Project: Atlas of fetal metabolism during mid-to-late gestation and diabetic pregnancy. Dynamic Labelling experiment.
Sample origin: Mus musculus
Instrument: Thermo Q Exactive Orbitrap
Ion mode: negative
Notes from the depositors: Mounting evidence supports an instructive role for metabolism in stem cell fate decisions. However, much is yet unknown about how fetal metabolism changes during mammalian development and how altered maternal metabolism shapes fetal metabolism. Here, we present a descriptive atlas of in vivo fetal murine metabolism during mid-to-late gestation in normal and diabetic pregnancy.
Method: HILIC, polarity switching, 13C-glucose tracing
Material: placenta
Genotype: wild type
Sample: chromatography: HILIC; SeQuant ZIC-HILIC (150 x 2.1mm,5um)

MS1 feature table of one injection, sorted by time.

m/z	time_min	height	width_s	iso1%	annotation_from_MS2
485.2807	1.60	9.9e6	16	33
283.2633	1.65	1.6e7	9	20
281.2476	1.65	9.5e6	9	19
279.2320	1.65	6.5e6	9	20
303.2318	1.65	5.6e6	9	22
327.2318	1.65	3.1e6	12	23
311.1676	1.65	1.7e6	12	18
325.1832	1.65	1.5e6	12	-
265.1470	1.65	1.2e6	12	-
321.1729	1.65	1.2e6	12	-
885.5470	1.65	7.9e5	12	51
297.1519	1.65	6.6e5	12	-
339.1985	1.65	6.2e5	12	-
329.2473	1.65	4.2e5	9	-
305.2474	1.65	3.8e5	9	-
331.2629	1.65	3.0e5	12	-
834.5264	1.65	2.4e5	12	62
227.2005	1.71	3.1e8	12	15
255.2320	1.71	3.4e7	12	18
447.1326	1.71	2.0e6	12	20
253.2163	1.71	1.8e6	12	17
241.2162	1.71	8.9e5	12	-
213.1849	1.71	7.7e5	9	-
269.2479	1.71	5.6e5	12	-
291.1237	1.71	4.3e5	9	34
277.2163	1.71	3.8e5	9	-
297.2424	1.71	3.7e5	12	-
271.2268	1.71	3.0e5	12	-
269.2111	1.71	2.9e5	12	-
509.2864	1.71	2.3e5	12	-
280.2636	1.76	3.4e7	9	18
278.2481	1.76	3.8e6	9	18
199.1691	1.76	1.8e6	12	13
282.2793	1.76	1.0e6	9	18
842.5527	1.76	9.1e5	16	47
185.1534	1.76	7.9e5	16	-
818.5529	1.76	5.1e5	16	44
248.0790	1.76	5.0e5	9	-
870.5840	1.76	3.4e5	16	46
820.5675	1.76	3.2e5	16	50
866.5525	1.76	2.8e5	12	-
241.1803	1.76	2.4e5	12	-
157.1220	1.80	2.4e6	9	8
619.2867	1.80	2.3e6	9	33	LPI 20:4, C29H49O12P [M-H]-
254.2480	1.80	1.9e6	12	-
763.5583	1.80	1.2e6	15	43
171.1376	1.80	8.1e5	12	-
599.3180	1.80	8.0e5	9	-
314.2692	1.80	7.6e5	9	-
292.2274	1.80	4.6e5	12	-
524.2974	1.80	4.2e5	9	-
205.1585	1.80	3.5e5	12	-
761.5427	1.80	3.2e5	9	45
436.2818	1.86	9.5e5	9	-
480.3079	1.86	9.2e5	12	-
201.0215	1.86	8.7e5	9	-
312.2535	1.86	4.3e5	12	-
524.2763	1.86	3.7e5	12	-
571.2868	1.86	2.5e5	12	-
165.0395	1.86	2.4e5	19	-
498.2880	1.86	2.4e5	12	-
556.3236	1.91	1.2e7	9	28
584.3549	1.91	4.9e6	13	31
409.2347	1.91	4.7e6	9	-
199.0058	1.91	3.6e6	13	-
143.1063	1.91	2.1e6	13	-
361.2009	1.91	1.8e6	9	-
437.2660	1.91	1.6e6	13	23
582.3394	1.91	1.3e6	13	-
435.2504	1.91	1.3e6	13	-
604.3235	1.91	1.2e6	13	-
328.2483	1.91	9.2e5	13	-
452.2768	1.91	7.0e5	13	-
343.1902	1.91	6.4e5	13	-
129.0907	1.96	1.3e6	13	-
345.2059	1.96	7.0e5	13	-
242.1752	1.96	6.1e5	9	-
170.1173	1.96	4.5e5	13	-
225.1849	1.96	3.2e5	13	-
148.9511	1.96	2.7e5	13	-
171.1013	1.96	2.7e5	13	-
129.0543	2.01	7.7e6	10	-
199.1440	2.01	4.2e6	10	-
115.0750	2.01	2.4e6	13	-
202.1073	2.01	1.5e6	13	-
313.1186	2.01	7.9e5	10	-
135.0437	2.01	7.7e5	22	-
483.1146	2.01	2.7e5	13	-
200.1280	2.01	2.6e5	20	-
190.0531	2.07	1.4e6	13	-
186.1123	2.07	1.3e6	13	9
112.9842	2.07	3.2e5	16	-
172.9566	2.13	3.1e5	88	-
172.9900	2.18	7.1e6	13	6
94.9792	2.18	1.5e6	160	-
115.0386	2.18	2.4e5	26	-
148.9995	2.29	5.2e5	16	-
121.0281	2.34	5.9e6	10	9
117.0543	2.40	4.1e5	39	5
134.0458	2.40	3.0e5	26	5
188.9850	2.51	8.0e5	10	-
194.0116	2.72	7.4e5	33	7
204.0654	3.10	8.0e5	19	10
189.0327	3.21	4.9e5	42	-
212.0012	3.32	3.6e6	13	8
111.0186	3.32	1.2e6	20	5
134.0458	3.37	4.9e5	39	5
218.1023	3.58	2.5e6	61	9
110.9743	3.58	3.1e5	13	-
89.0229	3.64	1.4e6	10	-
189.0028	3.64	6.0e5	19	7
117.0179	3.64	3.2e5	19	-
166.0167	3.69	6.1e6	29	4
130.0495	3.69	2.9e5	48	5
92.0330	3.80	3.4e6	10	-
196.0272	3.80	6.7e5	29	6
181.0493	3.85	1.7e6	23	9
82.9527	3.85	3.2e5	13	-
112.0501	3.85	2.6e5	26	-
190.0708	3.85	2.4e5	48	10
178.0166	3.90	4.8e5	29	7
90.0263	3.96	7.5e6	9	-
89.0194	3.96	6.9e5	29	-
243.0611	3.96	3.1e5	26	12
111.0185	4.01	5.3e5	29	-
92.0330	4.07	4.2e7	26	0
90.0263	4.07	1.1e7	22	8
164.0702	4.07	4.0e6	23	9
186.0442	4.07	2.8e6	29	14
103.0386	4.07	1.2e6	45	-
89.0205	4.07	1.1e6	22	-
89.0254	4.07	9.4e5	23	14
87.0074	4.07	5.7e5	26	6
106.0396	4.07	3.8e5	176	-
191.0540	4.07	3.5e5	29	-
147.0437	4.07	3.2e5	20	-
115.0191	4.07	2.6e5	29	-
89.0258	4.12	1.1e6	19	12
270.9745	4.12	7.6e5	26	-
269.9781	4.12	2.4e5	22	-
288.9850	4.12	2.3e5	26	-
89.0229	4.18	1.5e8	26	0
187.0406	4.23	1.2e7	29	-
190.0506	4.23	5.2e6	29	-	C10H8NO3-
135.0298	4.23	3.0e6	26	5
189.0543	4.23	1.2e6	29	9
189.0473	4.23	8.5e5	29	-
193.0608	4.23	5.2e5	29	-
221.0110	4.28	9.7e5	19	14
224.0213	4.28	4.3e5	26	-
152.0008	4.39	4.1e6	22	4
193.0704	4.39	9.0e5	29	8
217.0818	4.39	4.7e5	38	15
142.0859	4.44	2.5e5	32	-
207.0763	4.54	2.5e5	22	10
144.0440	4.54	2.5e5	22	-
130.0859	4.60	1.7e7	35	7
202.1072	4.60	2.8e5	41	11
196.0715	4.60	2.7e5	31	10
128.0339	4.64	1.3e7	19	6
169.0969	4.64	2.0e6	35	8
160.0601	4.64	1.4e6	15	6
111.0186	4.64	8.0e5	19	10
155.0084	4.64	2.6e5	19	14
159.0760	4.70	4.6e5	22	6
267.0727	4.75	5.6e6	29	11
184.0966	4.75	1.6e6	25	9
116.0702	4.80	1.2e7	29	6
178.0707	4.80	1.6e6	29	6
148.0423	4.86	6.3e6	19	6
146.0444	4.86	4.4e6	26	5
187.0711	4.86	4.6e5	32	8
74.0233	4.86	3.3e5	26	-
102.0546	4.86	2.8e5	35	-
116.0339	4.92	6.8e5	26	4
189.0867	4.92	3.1e5	28	8
94.9792	4.97	2.1e6	125	-
189.0392	4.97	1.3e6	19	7
142.9972	4.97	3.6e5	19	5
173.0805	4.97	2.4e5	25	7
203.0814	5.02	3.7e6	19	11
124.9900	5.02	3.1e6	19	2
225.0634	5.07	3.0e5	16	11
163.0599	5.17	9.5e5	22	6
154.9460	5.17	3.0e5	56	-
129.0179	5.23	3.7e6	20	5
191.0185	5.23	2.4e6	20	6
372.9694	5.23	6.1e5	20	12
242.0773	5.23	2.5e5	23	10
294.9925	5.28	5.6e5	23	5
151.0248	5.34	5.0e6	20	5
243.0613	5.39	1.1e6	27	9
122.9743	5.39	2.7e5	62	-
226.9953	5.45	3.2e5	30	7
116.0703	5.50	7.9e6	20	5
166.0530	5.50	4.0e6	96	-
152.9944	5.50	7.5e5	20	3
94.9792	5.62	2.1e6	30	-
172.9566	5.62	4.2e5	56	-
105.0179	5.68	3.5e5	17	-
282.0835	5.78	1.2e6	23	11
254.0331	5.78	4.0e5	20	13
170.9955	5.78	3.3e5	56	-
114.0546	5.84	5.1e6	23	6
300.0385	5.84	1.8e6	36	8	C8H14NO9S-
226.0380	5.84	6.0e5	23	7
151.0598	5.84	4.1e5	23	6
212.0223	5.84	3.5e5	16	-
202.0473	5.84	3.4e5	16	-
168.0765	5.84	3.3e5	16	6
88.0390	5.84	3.3e5	19	-
196.0273	5.84	2.7e5	33	6
175.0711	5.84	2.3e5	26	7
270.0645	5.89	4.6e5	23	8
226.9953	5.89	4.4e5	16	-
383.1212	5.89	3.5e5	13	-
166.0166	5.89	3.4e5	23	-
391.1532	5.89	2.8e5	16	-
180.0653	5.95	5.2e6	16	10
101.0230	5.95	2.6e6	10	-
341.1706	5.95	6.6e5	16	19
187.1075	5.95	3.4e5	19	9
295.0831	5.95	2.5e5	13	-
139.0419	6.00	2.7e5	19	-
94.9792	6.05	2.4e6	37	-
225.0369	6.05	2.6e5	25	-
169.0969	6.10	1.0e6	22	9
73.0281	6.15	8.6e5	19	3
163.0233	6.15	2.6e5	15	-
584.3379	6.15	2.3e5	21	28
101.0230	6.21	1.1e7	15	4
222.0972	6.21	3.8e6	21	8
173.0918	6.21	2.6e6	17	6
262.1288	6.21	2.4e6	21	12
111.0186	6.21	1.0e6	21	6
164.0373	6.21	9.8e5	12	-
287.0512	6.21	8.8e5	21	11
160.0965	6.21	7.5e5	24	7
544.3068	6.21	5.8e5	18	25
83.0124	6.21	5.0e5	27	4
80.9154	6.21	3.9e5	12	-
78.9174	6.21	3.3e5	12	-
71.0124	6.21	3.1e5	33	-
103.0022	6.21	2.7e5	21	-
542.3274	6.21	2.4e5	21	27
158.1173	6.25	2.5e6	24	7
99.0437	6.25	6.5e5	24	5
220.1179	6.25	2.2e5	24	10
142.9971	6.30	1.9e6	34	6
144.1015	6.30	3.2e5	24	6
518.2830	6.30	2.7e5	11	-
279.0519	6.35	4.5e6	12	9
146.0808	6.35	2.8e6	15	6
196.0733	6.35	1.9e6	12	6
278.0556	6.35	1.2e6	12	-
323.0779	6.35	6.5e5	15	12
102.0546	6.35	2.7e5	24	-
135.0284	6.39	2.5e7	18	4
167.0197	6.39	2.2e7	15	5
325.0935	6.39	1.1e6	12	11
211.0001	6.39	8.6e5	15	6
335.0489	6.39	6.2e5	12	-
75.0073	6.39	3.9e5	21	-
149.0440	6.39	2.9e5	16	-
324.0974	6.39	2.8e5	12	-
168.0170	6.39	2.5e5	15	-
194.0941	6.39	2.4e5	12	-
245.0422	6.45	4.8e6	13	7
173.0078	6.45	2.5e6	37	7
217.0473	6.45	1.6e6	13	8
99.0073	6.45	9.8e5	16	4
246.0562	6.45	9.6e5	16	7
179.0548	6.45	8.1e5	16	-
174.0394	6.45	8.0e5	16	6
208.9846	6.45	7.7e5	24	7
239.0025	6.45	7.7e5	13	-
226.0113	6.45	5.4e5	19	7
196.0637	6.45	5.1e5	16	7
226.0379	6.45	4.0e5	16	-
117.0179	6.45	3.9e5	19	-
96.9683	6.45	2.8e5	16	-
226.9954	6.50	6.3e6	16	6
157.0354	6.50	2.9e6	13	4
129.0179	6.50	2.6e6	41	4
145.0128	6.50	1.6e6	13	5
300.0385	6.50	8.7e5	29	-
111.0073	6.50	8.3e5	16	5
92.9266	6.50	6.6e5	10	-
208.9334	6.50	6.1e5	13	-
258.9201	6.50	5.3e5	13	-
94.9236	6.50	4.7e5	10	-
312.9074	6.50	4.4e5	13	-
285.0446	6.50	4.0e5	13	-
114.0295	6.50	4.0e5	13	-
276.9307	6.50	3.9e5	13	-
87.0073	6.50	3.9e5	19	-
330.9178	6.50	3.1e5	10	-
232.9236	6.50	2.9e5	13	-
190.0345	6.50	2.8e5	16	-
112.9866	6.50	2.5e5	16	-
210.9305	6.50	2.4e5	13	-
193.0121	6.50	2.4e5	13	-
181.0704	6.56	1.2e6	22	9
139.9831	6.56	5.7e5	13	-
181.0276	6.67	5.3e5	20	-
242.0331	6.72	1.3e7	13	6
280.1029	6.72	2.0e6	13	19
250.0923	6.72	7.5e5	16	17
160.0601	6.72	7.4e5	16	8
286.1231	6.72	6.5e5	13	-
256.1125	6.72	3.0e5	16	-
162.0668	6.72	2.4e5	13	-
308.0977	6.78	3.3e7	16	12
118.0496	6.78	7.8e6	16	4
617.2024	6.78	4.0e6	13	25
87.0073	6.78	1.7e6	22	4
290.0874	6.78	1.4e6	16	12
170.0445	6.78	1.2e6	16	8
639.1844	6.78	7.2e5	13	-
500.1242	6.78	4.6e5	13	23
625.1885	6.78	4.6e5	13	-
449.1375	6.78	4.5e5	13	-
170.9955	6.78	4.1e5	38	-
551.1380	6.78	3.9e5	10	-
189.0028	6.78	3.5e5	22	-
298.1135	6.78	3.3e5	19	21
220.0815	6.78	2.9e5	16	-
519.1845	6.78	2.7e5	16	19
74.0232	6.78	2.6e5	16	-
139.0056	6.78	2.6e5	32	-
259.0902	6.78	2.4e5	13	-
498.1085	6.78	2.3e5	13	-
195.0497	6.83	6.3e7	16	7
399.0935	6.83	4.3e6	13	-
512.1407	6.83	1.6e6	10	-
177.0391	6.83	1.1e6	16	6
299.0237	6.83	1.1e6	13	-
443.1196	6.83	5.7e5	13	-
377.0007	6.83	5.2e5	13	15
496.1460	6.83	5.0e5	19	26
322.0940	6.83	4.4e5	13	-
119.0335	6.83	4.3e5	22	-
395.0622	6.83	4.2e5	13	-
201.0698	6.83	4.0e5	16	12
330.0795	6.83	3.0e5	19	-
198.0599	6.83	2.9e5	16	-
413.0729	6.83	2.4e5	13	-
298.0276	6.83	2.3e5	16	-
383.0987	6.88	4.1e6	16	20
389.1189	6.88	1.4e6	19	8
382.1025	6.88	1.1e6	16	-
195.0571	6.88	3.8e5	16	-
211.0002	6.88	3.2e5	12	-
388.1242	6.88	3.2e5	16	-
386.1085	6.88	2.8e5	16	22
154.0607	6.93	1.8e7	13	6
331.0707	6.93	3.9e6	16	12
165.0390	6.93	2.1e6	15	5
215.0316	6.93	1.0e6	18	14
272.0880	6.93	9.0e5	13	-
288.1193	6.93	8.0e5	13	-
221.0517	6.93	3.3e5	18	-
353.0879	6.93	3.2e5	13	-
427.1245	6.93	3.1e5	18	22
283.0288	6.93	3.1e5	16	-
137.0341	6.93	2.4e5	15	-
433.1117	6.99	1.2e6	15	16
242.0788	6.99	1.1e6	24	-
231.0974	6.99	5.6e5	15	11
370.1135	6.99	4.9e5	18	23
85.0281	6.99	3.9e5	66	8
71.0124	6.99	2.8e5	21	-
277.0578	6.99	2.6e5	12	-
118.0397	6.99	2.4e5	31	-
367.1036	7.04	3.7e6	18	26
373.1239	7.04	2.7e6	18	13
130.0495	7.04	1.6e6	21	6
366.1075	7.04	1.0e6	18	-
387.1637	7.04	6.7e5	21	12
372.1290	7.04	5.9e5	18	-
379.1442	7.04	4.2e5	18	-
294.0279	7.04	4.2e5	15	-
91.0490	7.09	8.4e5	18	-
316.0332	7.09	5.3e5	18	-
304.0697	7.09	3.5e5	18	16
123.9982	7.09	2.3e5	21	-
124.0059	7.13	3.2e8	18	2
88.0389	7.13	1.3e7	12	4
249.0210	7.13	6.4e6	15	3
381.1088	7.13	5.6e6	18	11
125.0053	7.13	2.2e6	18	-
499.0496	7.13	1.4e6	15	13
125.0029	7.13	8.2e5	15	-
374.0352	7.13	5.8e5	15	-
106.9794	7.13	5.7e5	18	-
226.0474	7.13	5.1e5	21	-
624.0638	7.13	4.6e5	15	15
749.0781	7.13	4.2e5	15	-
152.9944	7.13	4.1e5	21	-
506.1229	7.13	4.0e5	18	16
